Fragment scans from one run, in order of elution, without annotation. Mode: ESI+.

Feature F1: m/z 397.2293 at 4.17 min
397.226|1.000,103.074|0.197,394.722|0.088,147.105|0.064,395.235|0.057,376.171|0.056,395.722|0.049,290.895|0.049,145.108|0.047,192.067|0.042,389.186|0.042,337.382|0.041,227.125|0.040,180.100|0.040,165.112|0.040,243.118|0.040,339.655|0.038,117.092|0.038

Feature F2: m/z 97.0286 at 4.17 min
78.996|1.000

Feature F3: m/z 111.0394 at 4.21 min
88.024|1.000,97.028|0.822,109.042|0.248,99.013|0.228,100.036|0.228,92.941|0.176,100.967|0.072

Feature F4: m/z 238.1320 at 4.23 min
238.131|1.000,223.051|0.315,109.098|0.214,167.024|0.212,149.011|0.162,219.090|0.159,127.112|0.148,151.100|0.118,131.002|0.114,175.081|0.112,191.059|0.095,183.067|0.094,201.076|0.088,201.150|0.072,115.989|0.054,222.048|0.050,180.065|0.049,89.058|0.048

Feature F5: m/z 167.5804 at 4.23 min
149.014|1.000,127.113|0.582,131.002|0.468,156.071|0.191,150.015|0.155,128.117|0.117,159.077|0.111,138.057|0.102,147.037|0.095,149.093|0.091,131.951|0.081,96.994|0.080,109.102|0.080,98.977|0.072,131.035|0.068,125.985|0.064,131.161|0.052,128.969|0.044

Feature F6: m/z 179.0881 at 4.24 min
167.022|1.000,127.112|0.737,149.011|0.711,131.002|0.381,172.028|0.311,168.079|0.132,156.070|0.093,159.086|0.085,120.957|0.077,128.122|0.074,105.034|0.069,150.068|0.060,164.988|0.058,134.995|0.054,150.012|0.047,89.060|0.046,134.970|0.038,131.026|0.038

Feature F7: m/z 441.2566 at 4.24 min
441.257|1.000,103.077|0.135,438.749|0.109,147.101|0.097,133.087|0.060,439.253|0.050,117.091|0.039,191.126|0.038,385.850|0.035,380.737|0.033,403.211|0.033,177.117|0.032,241.135|0.030,97.067|0.029,330.102|0.028,238.137|0.026,381.222|0.026,271.219|0.026

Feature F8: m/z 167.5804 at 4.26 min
149.012|1.000,127.110|0.534,109.101|0.451,131.000|0.433,82.980|0.183,153.023|0.142,159.088|0.058,110.098|0.050,129.125|0.035

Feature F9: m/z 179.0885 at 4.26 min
149.012|1.000,131.005|0.613,172.030|0.409,127.112|0.365,161.961|0.278,167.026|0.251,168.079|0.239,127.958|0.232,100.992|0.214,109.104|0.209,170.958|0.172,151.006|0.155,160.940|0.052

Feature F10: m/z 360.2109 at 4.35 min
360.212|1.000,103.076|0.218,358.206|0.136,117.091|0.101,147.103|0.093,357.711|0.055,158.094|0.048,299.902|0.046,177.113|0.044,89.060|0.042,354.916|0.041,236.906|0.037,338.907|0.037,201.106|0.035,344.379|0.035,312.885|0.035,331.209|0.033,284.854|0.032

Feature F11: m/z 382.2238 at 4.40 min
382.225|1.000,103.076|0.161,380.231|0.150,191.131|0.120,379.716|0.114,133.087|0.093,147.101|0.086,117.091|0.082,205.138|0.080,276.161|0.070,277.206|0.069,290.169|0.068,104.078|0.067,198.153|0.067,194.118|0.064,377.198|0.063,178.114|0.061,165.106|0.059

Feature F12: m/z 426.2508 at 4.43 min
426.251|1.000,103.077|0.170,117.091|0.068,423.742|0.067,133.084|0.051,177.115|0.047,424.252|0.034,147.103|0.034,423.704|0.030,89.059|0.029,104.081|0.026,423.240|0.026,268.158|0.025,407.226|0.024,131.105|0.020,191.125|0.019,262.115|0.019,246.146|0.019

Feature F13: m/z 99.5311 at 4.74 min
88.024|1.000,97.028|0.578,78.997|0.405

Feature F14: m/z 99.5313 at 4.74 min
88.025|1.000,97.028|0.721,79.017|0.589,97.043|0.186

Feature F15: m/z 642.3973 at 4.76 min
103.077|1.000,161.119|0.932,640.347|0.769,117.092|0.734,133.086|0.680,147.103|0.624,639.389|0.571,638.891|0.536,640.846|0.536,639.889|0.519,131.106|0.426,191.125|0.373,177.108|0.336,253.166|0.311,89.060|0.288,175.133|0.246,312.186|0.230,640.395|0.226

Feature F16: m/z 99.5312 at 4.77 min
79.018|1.000,88.024|0.824,97.030|0.561,87.003|0.226,90.021|0.138,80.993|0.104,92.130|0.075

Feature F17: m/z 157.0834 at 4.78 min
157.085|1.000,133.978|0.114,142.983|0.085,143.090|0.044,84.982|0.037,95.084|0.033,102.969|0.026,120.982|0.023,129.977|0.019,149.935|0.010

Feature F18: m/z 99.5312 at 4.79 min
88.023|1.000,79.018|0.528,97.026|0.350,90.020|0.174,96.003|0.137,83.016|0.070

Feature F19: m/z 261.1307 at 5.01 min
261.131|1.000,175.937|0.022,223.927|0.020,195.037|0.020,208.887|0.016,234.936|0.015,243.251|0.014,259.115|0.012,84.970|0.008

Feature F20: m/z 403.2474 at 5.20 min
403.248|1.000,147.101|0.129,400.742|0.119,131.105|0.109,103.076|0.108,401.233|0.086,400.991|0.059,165.108|0.055,102.034|0.053,384.249|0.053,221.796|0.047,177.043|0.046,305.121|0.045,216.127|0.045,283.180|0.044,265.089|0.043,258.148|0.042,373.871|0.042

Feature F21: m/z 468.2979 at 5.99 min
468.299|1.000,465.790|0.078,465.283|0.056,465.321|0.043,186.131|0.038,277.096|0.038,161.119|0.037,466.290|0.034,117.098|0.034,436.258|0.034,356.070|0.032,165.103|0.032,87.044|0.030,290.085|0.030,375.805|0.029,459.813|0.029,465.864|0.029,235.153|0.028

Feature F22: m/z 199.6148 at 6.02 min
167.023|1.000,121.104|0.899,149.013|0.483,131.006|0.365,180.107|0.330,161.014|0.323,188.106|0.323,197.114|0.302,168.024|0.281,189.091|0.264,191.181|0.260,181.051|0.243,93.074|0.233,182.146|0.104

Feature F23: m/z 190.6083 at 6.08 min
167.022|1.000,149.011|0.795,131.006|0.658,141.125|0.379,188.101|0.283,100.993|0.236,134.944|0.224,81.068|0.195,150.011|0.158,188.200|0.111,93.089|0.059

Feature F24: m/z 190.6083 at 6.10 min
149.012|1.000,109.100|0.566,121.103|0.536,167.025|0.489,188.105|0.445,131.000|0.431,135.117|0.395,179.099|0.326,111.079|0.323,93.022|0.276,156.049|0.271,123.115|0.193,188.972|0.160,132.000|0.138,172.961|0.088,110.101|0.069,180.911|0.041

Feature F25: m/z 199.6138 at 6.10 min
131.992|1.000,188.200|0.739,146.976|0.667,121.104|0.641,193.988|0.641,167.040|0.556,149.012|0.549,179.103|0.549,167.014|0.523,130.998|0.516,180.990|0.510,168.016|0.503,97.069|0.458,141.051|0.451,189.999|0.301,174.972|0.157,181.805|0.131

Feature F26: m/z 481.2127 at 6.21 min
481.214|1.000,243.165|0.137,401.258|0.121,419.269|0.119,375.243|0.106,287.185|0.096,207.056|0.072,331.225|0.066,349.222|0.059,305.198|0.051,225.148|0.049,313.208|0.046,309.280|0.042,393.261|0.041,171.057|0.036,277.092|0.036,269.175|0.034,251.078|0.032

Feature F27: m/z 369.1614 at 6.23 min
369.160|1.000,136.919|0.691,321.128|0.471,154.935|0.419,172.947|0.397,316.852|0.379,351.152|0.367,280.163|0.355,333.153|0.355,193.945|0.345,210.101|0.343,190.954|0.330,252.860|0.318,211.957|0.303,273.904|0.284,257.183|0.275,154.904|0.272,283.098|0.266

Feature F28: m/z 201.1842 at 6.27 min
103.075|1.000,183.181|0.825,168.087|0.777,83.050|0.693,176.979|0.578,181.163|0.524,120.113|0.470,101.061|0.464,167.026|0.464,149.010|0.427,183.071|0.427,154.123|0.380,97.992|0.367,123.112|0.349,89.062|0.343,121.898|0.187,151.922|0.066

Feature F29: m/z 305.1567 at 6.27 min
305.157|1.000,275.157|0.159,293.165|0.069,167.019|0.059,286.122|0.052,127.117|0.041,105.067|0.040,287.092|0.040,259.143|0.039,242.095|0.038,113.960|0.036,220.052|0.035,258.146|0.035,94.030|0.031,276.156|0.031,161.065|0.029,303.289|0.029,189.165|0.029

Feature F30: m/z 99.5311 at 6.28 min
97.028|1.000,88.024|0.865,79.018|0.409,97.010|0.369,89.025|0.334,88.074|0.213

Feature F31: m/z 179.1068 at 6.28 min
116.004|1.000,95.085|0.539,161.091|0.276,134.019|0.273,109.090|0.174,139.014|0.113,97.990|0.061

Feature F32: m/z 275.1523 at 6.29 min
275.153|1.000,257.145|0.132,232.975|0.043,225.060|0.042,258.148|0.041,239.133|0.039,156.982|0.033,269.314|0.033,272.054|0.033,223.163|0.028,206.781|0.026,249.018|0.025,212.914|0.024

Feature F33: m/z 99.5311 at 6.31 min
88.023|1.000,97.028|0.815,79.018|0.402,81.015|0.246,78.982|0.229,82.018|0.187

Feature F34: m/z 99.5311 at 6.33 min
88.023|1.000,79.017|0.534,97.028|0.525,95.031|0.196,91.031|0.148,89.026|0.136,88.052|0.127,80.020|0.070,89.877|0.046

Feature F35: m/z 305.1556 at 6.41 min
305.156|1.000,285.241|0.208,211.209|0.162,286.247|0.099,287.247|0.064,125.129|0.047,229.215|0.045,289.148|0.040,84.091|0.040,95.088|0.039,253.116|0.039,124.116|0.039,212.212|0.037,264.942|0.035,184.004|0.033,153.005|0.032,213.211|0.031,85.103|0.030

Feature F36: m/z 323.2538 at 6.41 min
323.255|1.000,277.096|0.172,223.050|0.171,321.204|0.137,217.125|0.135,112.028|0.108,311.168|0.092,249.157|0.081,295.102|0.080,181.972|0.077,285.173|0.074,302.177|0.070,167.019|0.066,117.089|0.064,245.865|0.061,283.275|0.060,233.069|0.057,290.290|0.055

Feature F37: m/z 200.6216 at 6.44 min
149.013|1.000,167.024|0.861,198.114|0.684,131.001|0.526,183.985|0.319,169.025|0.274,167.063|0.271,139.146|0.233,199.100|0.227,133.027|0.224,190.031|0.219,98.103|0.194,162.086|0.158,116.980|0.152,174.031|0.141,190.779|0.066,163.061|0.053

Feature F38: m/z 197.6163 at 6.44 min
167.023|1.000,123.115|0.495,186.112|0.471,131.005|0.446,193.972|0.252,143.081|0.228,105.067|0.225,97.991|0.223,137.013|0.216,107.091|0.198,133.003|0.196,101.094|0.191,192.097|0.186,149.016|0.181,195.114|0.172,100.991|0.169,160.966|0.159,173.021|0.154

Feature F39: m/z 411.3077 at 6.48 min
411.309|1.000,393.204|0.101,409.265|0.096,177.121|0.088,356.700|0.080,395.344|0.072,279.108|0.064,314.858|0.063,205.041|0.060,394.197|0.060,183.059|0.057,211.148|0.057,245.148|0.053,197.078|0.050,366.144|0.048,369.171|0.047,350.905|0.047,389.909|0.046

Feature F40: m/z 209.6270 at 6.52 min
198.121|1.000,167.024|0.648,131.002|0.572,189.115|0.375,149.015|0.212,199.135|0.189,95.085|0.180,185.039|0.161,97.099|0.153,189.211|0.145,137.124|0.142,191.177|0.135,198.040|0.115,186.931|0.107,167.098|0.105,123.114|0.104,175.092|0.101,167.142|0.097

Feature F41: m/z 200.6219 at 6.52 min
167.023|1.000,131.002|0.747,149.013|0.594,190.037|0.388,112.994|0.383,199.120|0.296,146.963|0.259,81.074|0.219,132.012|0.204,95.083|0.197,180.111|0.194,134.114|0.191,189.115|0.187,100.989|0.177,109.100|0.137,133.102|0.129,198.134|0.129,174.068|0.082

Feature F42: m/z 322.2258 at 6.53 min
322.227|1.000,303.183|0.991,224.925|0.240,267.163|0.202,301.166|0.199,232.943|0.189,277.105|0.187,320.235|0.183,285.243|0.177,223.042|0.117,215.087|0.116,263.208|0.116,101.964|0.108,109.101|0.104,276.154|0.103,119.087|0.100,215.066|0.099,233.037|0.093

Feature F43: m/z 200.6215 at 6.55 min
167.016|1.000,131.002|0.715,189.117|0.570,161.124|0.565,85.105|0.465,95.087|0.360,138.014|0.355

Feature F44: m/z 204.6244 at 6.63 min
167.022|1.000,131.002|0.542,135.121|0.264,121.104|0.237,149.009|0.165,147.116|0.139,137.131|0.134,185.035|0.132,149.132|0.131,97.101|0.113,193.116|0.113,170.164|0.110,91.054|0.104,169.021|0.094,124.122|0.089,122.123|0.084,168.031|0.077,190.769|0.042

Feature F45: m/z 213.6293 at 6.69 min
131.002|1.000,202.122|0.990,184.112|0.684,121.101|0.607,149.009|0.460,98.978|0.438,167.019|0.431,211.133|0.358,100.991|0.339,135.117|0.339,107.086|0.335,160.100|0.332,95.091|0.313,203.123|0.297,147.096|0.265,200.944|0.262,97.100|0.230,162.019|0.230

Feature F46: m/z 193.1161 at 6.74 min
167.021|1.000,193.116|0.925,149.013|0.518,130.998|0.428,174.969|0.295,123.123|0.280,97.103|0.241,149.173|0.223,150.016|0.220,150.105|0.220,121.102|0.214,176.021|0.208,153.950|0.157,111.078|0.126,112.991|0.108,177.027|0.063

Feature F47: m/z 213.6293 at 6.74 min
167.022|1.000,202.123|0.740,193.117|0.670,169.159|0.525,149.133|0.508,149.015|0.297,131.000|0.279,137.130|0.262,185.035|0.240,166.982|0.238,135.119|0.211,82.976|0.209,191.110|0.207,121.103|0.201,190.039|0.129,170.161|0.125,190.000|0.119,190.960|0.098

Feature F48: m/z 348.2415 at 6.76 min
348.241|1.000,311.189|0.559,329.197|0.250,293.180|0.120,330.204|0.100,223.050|0.086,230.136|0.079,219.209|0.059,311.259|0.054,149.015|0.050,312.192|0.049,294.180|0.039,327.260|0.038,121.103|0.034,237.229|0.033,111.080|0.029,280.933|0.024,167.023|0.024

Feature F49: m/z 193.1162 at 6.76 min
167.021|1.000,121.103|0.300,137.010|0.179,175.967|0.179,169.161|0.176,149.015|0.174,135.044|0.166,184.112|0.166,93.067|0.148,118.994|0.145,163.143|0.126,176.997|0.116,135.113|0.107,137.134|0.100

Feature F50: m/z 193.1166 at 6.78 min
193.117|1.000,167.025|0.991,149.008|0.815,95.086|0.698,134.992|0.590,131.003|0.450,175.091|0.446,112.987|0.437,176.983|0.410,86.974|0.369,174.973|0.311,174.997|0.243,169.155|0.140

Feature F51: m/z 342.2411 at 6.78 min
340.390|1.000,342.243|0.856,311.188|0.449,112.030|0.428,149.013|0.341,329.194|0.209,300.169|0.177,131.001|0.161,299.190|0.161,331.233|0.150,89.063|0.140,245.116|0.135,224.062|0.134,303.035|0.132,293.182|0.122,325.163|0.116,340.254|0.116,285.188|0.114

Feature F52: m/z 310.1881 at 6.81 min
177.059|1.000,117.089|0.308,301.197|0.308,279.070|0.291,305.229|0.277,263.878|0.271,263.075|0.265,205.036|0.263,278.934|0.254,268.002|0.235,245.892|0.223,224.891|0.220,262.174|0.209,157.016|0.198,307.018|0.195,268.298|0.169,264.827|0.076,296.928|0.045

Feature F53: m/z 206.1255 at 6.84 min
167.024|1.000,100.998|0.627,188.097|0.399,178.095|0.333,185.033|0.333,202.121|0.324,188.982|0.307

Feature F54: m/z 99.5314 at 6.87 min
90.526|1.000,99.531|0.828,88.023|0.299,97.028|0.179,90.653|0.086,81.520|0.056,79.026|0.053,92.460|0.047

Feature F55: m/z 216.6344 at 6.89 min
206.123|1.000,196.116|0.708,197.120|0.688,167.027|0.625,205.125|0.621,215.126|0.573,149.013|0.535,183.112|0.403,133.037|0.379,83.084|0.330,193.946|0.323,153.005|0.292,200.061|0.292,215.066|0.285,184.115|0.260,175.142|0.222,209.081|0.153,196.224|0.118

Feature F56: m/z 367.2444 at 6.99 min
367.246|1.000,365.265|0.139,201.151|0.036,337.169|0.020,160.991|0.017,328.029|0.016,319.194|0.015,223.064|0.015,320.149|0.015,285.174|0.015,294.130|0.015,319.146|0.014,196.025|0.014,277.080|0.013,188.028|0.013,250.942|0.013,296.162|0.013,360.178|0.012

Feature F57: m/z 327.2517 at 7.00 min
303.180|1.000,327.254|0.797,133.088|0.278,324.227|0.251,109.112|0.239,201.145|0.232,272.876|0.225,137.130|0.213,217.098|0.206,267.158|0.201,212.918|0.194,257.100|0.191,137.091|0.184,248.943|0.182,127.114|0.179,149.009|0.177,293.121|0.177,257.137|0.163

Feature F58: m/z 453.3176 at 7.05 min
453.319|1.000,298.107|0.038,451.812|0.035,196.087|0.034,305.839|0.031,435.877|0.031,450.806|0.030,279.067|0.029,169.132|0.026,205.150|0.024,199.123|0.023,431.267|0.023,271.139|0.023,371.290|0.021,441.481|0.021,451.295|0.019,269.276|0.017,318.206|0.017

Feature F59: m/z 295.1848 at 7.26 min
295.185|1.000,176.069|0.456,283.266|0.131,263.079|0.101,207.052|0.077,237.057|0.075,167.063|0.062,219.051|0.040,193.032|0.026,187.024|0.025,264.091|0.024,235.051|0.023,175.799|0.023,225.063|0.023,233.062|0.023,177.070|0.022,277.092|0.022,223.062|0.020

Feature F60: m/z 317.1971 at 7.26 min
317.198|1.000,198.082|0.340,307.109|0.266,283.263|0.174,263.078|0.097,219.055|0.095,207.052|0.074,167.065|0.070,145.050|0.063,237.063|0.050,284.270|0.049,284.159|0.048,189.039|0.047,189.078|0.044,159.015|0.043,315.175|0.041,264.096|0.039,245.077|0.035

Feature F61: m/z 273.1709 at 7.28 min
273.172|1.000,154.056|0.811,263.080|0.215,219.056|0.112,237.068|0.088,141.049|0.052,251.157|0.047,193.035|0.040,235.202|0.033,100.994|0.030,223.041|0.026,231.160|0.026,239.061|0.025,145.021|0.022,189.037|0.022,220.073|0.022,195.046|0.021,88.079|0.020

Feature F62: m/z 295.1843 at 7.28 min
295.185|1.000,176.069|0.344,263.078|0.195,283.264|0.157,154.057|0.100,233.067|0.056,273.172|0.055,237.065|0.050,284.267|0.045,281.090|0.037,219.053|0.037,178.065|0.031,289.106|0.027,191.021|0.024,175.025|0.023,119.004|0.023,238.060|0.023,264.083|0.022

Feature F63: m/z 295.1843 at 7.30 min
295.185|1.000,176.070|0.347,263.080|0.117,283.264|0.109,237.068|0.058,219.052|0.057,167.064|0.055,154.055|0.051,207.054|0.044,189.042|0.043,220.054|0.036,208.051|0.034,281.091|0.033,175.032|0.028,123.040|0.026,177.074|0.026,259.910|0.026,289.092|0.025

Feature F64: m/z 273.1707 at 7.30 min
154.056|1.000,273.171|0.892,263.080|0.255,132.041|0.227,219.053|0.143,175.023|0.080,251.158|0.072,187.030|0.070,195.093|0.066,193.032|0.064,237.065|0.057,260.173|0.056,262.912|0.051,141.047|0.048,243.053|0.048,165.051|0.046,207.050|0.041,153.048|0.038

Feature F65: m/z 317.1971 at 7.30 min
317.198|1.000,283.263|0.152,263.079|0.133,198.083|0.132,299.185|0.071,307.107|0.065,284.264|0.050,189.046|0.027,207.058|0.023,176.066|0.017,221.066|0.017,264.087|0.017,201.044|0.016,240.243|0.016,219.053|0.016,175.025|0.015,299.900|0.015,286.176|0.015

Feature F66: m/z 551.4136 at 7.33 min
283.263|1.000,551.415|0.209,284.265|0.146,376.272|0.101,339.224|0.084,311.289|0.057,548.407|0.053,445.351|0.047,376.774|0.046,383.311|0.045,401.323|0.044,223.043|0.043,135.123|0.033,310.280|0.033,89.061|0.031,374.237|0.030,351.288|0.028,321.122|0.027

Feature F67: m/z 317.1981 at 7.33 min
317.200|1.000,307.105|0.240,198.084|0.119,299.181|0.101,280.174|0.086,263.082|0.081,283.265|0.077,237.065|0.072,299.894|0.063,308.103|0.055,179.023|0.054,215.077|0.053,284.257|0.047,212.920|0.046,281.186|0.046,154.059|0.042,259.186|0.037,218.038|0.017

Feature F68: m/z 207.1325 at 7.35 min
207.134|1.000,149.013|0.745,131.003|0.397,165.161|0.360,167.022|0.350,139.110|0.332,168.019|0.232,83.088|0.227,186.118|0.216,149.129|0.214,170.969|0.209,177.159|0.176,194.909|0.141,185.031|0.139,95.093|0.130,113.098|0.111

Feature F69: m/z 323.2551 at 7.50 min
323.256|1.000,191.077|0.106,266.164|0.058,189.050|0.049,277.101|0.047,237.065|0.041,256.876|0.036,299.259|0.036,177.151|0.034,286.178|0.032,307.196|0.029,321.141|0.029,267.160|0.028,293.688|0.026,181.033|0.022,278.903|0.019,293.921|0.013,289.097|0.012

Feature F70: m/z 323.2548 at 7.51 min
323.254|1.000,277.099|0.170,243.853|0.143,191.072|0.137,224.930|0.133,253.088|0.124,290.132|0.102,272.927|0.099,233.076|0.094,251.078|0.091,234.082|0.070,295.101|0.054,187.028|0.049,207.048|0.048,286.067|0.032,109.093|0.028,290.908|0.020

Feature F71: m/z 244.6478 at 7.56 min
237.098|1.000,127.109|0.563,208.002|0.346,169.025|0.321,188.073|0.318,167.020|0.301,221.151|0.301,211.097|0.269,241.087|0.241,95.084|0.238,229.115|0.234,242.826|0.129,233.144|0.098

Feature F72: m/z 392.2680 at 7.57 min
390.246|1.000,201.148|0.670,392.266|0.337,390.748|0.292,229.179|0.264,204.087|0.148,230.186|0.142,128.121|0.123,229.116|0.111,355.277|0.110,275.111|0.109,355.308|0.109,371.286|0.097,205.086|0.095,183.068|0.094,353.230|0.092,167.068|0.088,380.779|0.086

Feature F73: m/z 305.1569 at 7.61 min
305.158|1.000,165.174|0.046,303.233|0.046,267.940|0.041,275.268|0.033,147.106|0.028,123.117|0.025,295.190|0.025,259.017|0.022,232.084|0.019,239.231|0.018,233.195|0.016,237.217|0.015

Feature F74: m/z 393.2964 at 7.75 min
393.298|1.000,391.213|0.031,339.221|0.022,327.226|0.020,167.034|0.020,357.817|0.016,189.005|0.014,139.069|0.011,323.842|0.007,357.989|0.005

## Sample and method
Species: Homo sapiens
MS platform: maXis
Preparation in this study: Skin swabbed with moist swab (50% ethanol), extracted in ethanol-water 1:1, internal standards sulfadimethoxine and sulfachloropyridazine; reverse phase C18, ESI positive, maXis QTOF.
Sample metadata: clinical group: healthy; method: C18 reverse phase, ESI positive, maXis; material: facial skin swab; extract: ethanol-water 1:1
Data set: Shiseido skin samples
